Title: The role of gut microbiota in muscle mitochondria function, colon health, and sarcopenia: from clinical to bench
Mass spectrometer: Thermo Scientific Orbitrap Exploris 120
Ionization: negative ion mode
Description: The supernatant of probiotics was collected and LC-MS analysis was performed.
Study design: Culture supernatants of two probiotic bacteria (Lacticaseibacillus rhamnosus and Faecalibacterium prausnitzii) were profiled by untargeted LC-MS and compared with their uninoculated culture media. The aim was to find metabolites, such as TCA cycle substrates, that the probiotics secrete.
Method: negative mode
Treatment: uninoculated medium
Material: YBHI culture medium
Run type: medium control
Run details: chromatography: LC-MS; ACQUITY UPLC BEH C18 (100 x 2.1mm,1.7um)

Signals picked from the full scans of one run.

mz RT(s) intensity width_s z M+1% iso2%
131.0 90 3.6e5 13 - - -
174.0 90 3.6e5 5 - - -
129.0 90 3.2e5 11 - - -
146.0 90 2.5e5 10 - - -
286.1 91 2.4e6 4 - - -
238.0 91 2.3e6 5 - - -
324.1 91 1.9e6 4 - - -
140.0 91 8.2e5 5 - - -
291.1 91 6.1e5 9 - - -
429.1 91 5.5e5 4 - - -
367.1 91 5.2e5 4 - - -
177.0 91 5.0e5 12 - - -
204.1 91 4.9e5 10 - - -
111.0 91 4.8e5 9 - - -
248.1 91 4.8e5 8 - - -
219.0 91 4.7e5 7 - - -
262.1 91 4.3e5 15 - - -
289.1 91 4.2e5 9 - - -
289.1 91 4.1e5 3 - - -
183.0 91 4.0e5 4 - - -
373.1 91 3.7e5 7 - - -
213.0 91 3.1e6 7 1 6 -
229.1 91 1.2e6 5 - - -
112.0 91 8.0e5 6 - - -
299.1 91 7.2e5 7 - - -
249.1 91 6.2e5 5 - - -
152.1 91 5.4e5 6 - - -
840.0 91 5.3e5 8 - - -
836.6 91 4.1e5 3 1 72 -
179.1 91 3.7e5 5 - - -
942.0 91 3.5e5 9 - - -
321.1 91 3.1e5 4 - - -
1053.3 91 3.1e5 4 - - -
120.0 91 2.9e5 3 - - -
244.1 91 2.6e5 4 - - -
485.3 91 2.4e5 3 - - -
79.0 91 1.6e5 6 - - -
335.1 92 1.4e6 6 1 13 -
982.0 92 5.0e5 13 - - -
978.0 92 3.1e5 11 1 56 -
497.7 92 2.5e5 7 - - -
1105.9 92 2.3e5 3 - - -
838.0 93 5.7e5 13 - - -
768.0 93 1.9e5 5 - - -
925.7 93 1.8e5 9 - - -
890.9 93 1.6e5 4 - - -
232.1 93 1.5e5 5 - - -
890.5 93 1.5e5 3 - - -
945.5 93 6.3e5 13 - - -
696.0 93 4.1e5 13 - - -
836.7 93 4.1e5 3 1 73 -
1015.3 93 4.1e5 6 - - -
927.7 93 3.2e5 7 - - -
904.7 93 2.3e5 7 - - -
904.3 93 2.0e5 6 - - -
840.6 93 2.0e5 3 1 73 -
919.0 93 1.8e5 5 - - -
984.0 93 1.7e5 11 - - -
786.4 93 1.6e5 9 - - -
944.0 94 5.3e5 4 1 91 -
946.0 94 5.0e5 12 - - -
499.0 94 2.7e5 6 - - -
785.0 94 2.7e5 5 - - -
265.1 94 2.4e5 6 - - -
732.0 94 2.1e5 5 - - -
834.7 94 2.1e5 11 - - -
918.5 94 2.0e5 3 - - -
730.0 94 1.9e5 8 - - -
272.1 95 1.9e6 6 - - -
263.1 95 8.1e5 5 - - -
356.3 95 3.8e5 7 - - -
944.5 95 3.7e5 5 - - -
424.1 95 2.6e5 5 - - -
977.4 95 2.5e5 5 - - -
947.9 95 1.9e5 5 - - -
766.0 95 1.7e5 11 - - -
767.3 95 1.6e5 9 - - -
918.0 95 1.5e5 4 - - -
838.7 95 3.7e5 6 - - -
942.5 95 2.3e5 9 - - -
947.4 95 1.8e5 6 - - -
928.3 95 1.5e5 12 1 44 -
1017.3 96 3.1e5 13 - - -
837.0 96 3.0e5 9 - - -
131.0 96 2.6e5 5 - - -
930.7 96 1.8e5 10 - - -
931.2 96 1.5e5 4 - - -
980.0 97 4.7e5 13 1 30 -
836.7 97 4.0e5 5 - - -
695.3 97 2.9e5 11 - - -
839.0 97 2.9e5 15 - - -
944.7 97 2.1e5 7 - - -
892.5 97 1.7e5 7 - - -
1011.8 97 1.6e5 6 - - -
225.0 97 4.3e5 7 - - -
1051.3 97 2.7e5 12 - - -
890.5 97 1.7e5 7 - - -
947.5 97 1.6e5 7 - - -
891.0 97 1.5e5 6 - - -
223.0 98 1.1e6 7 - - -
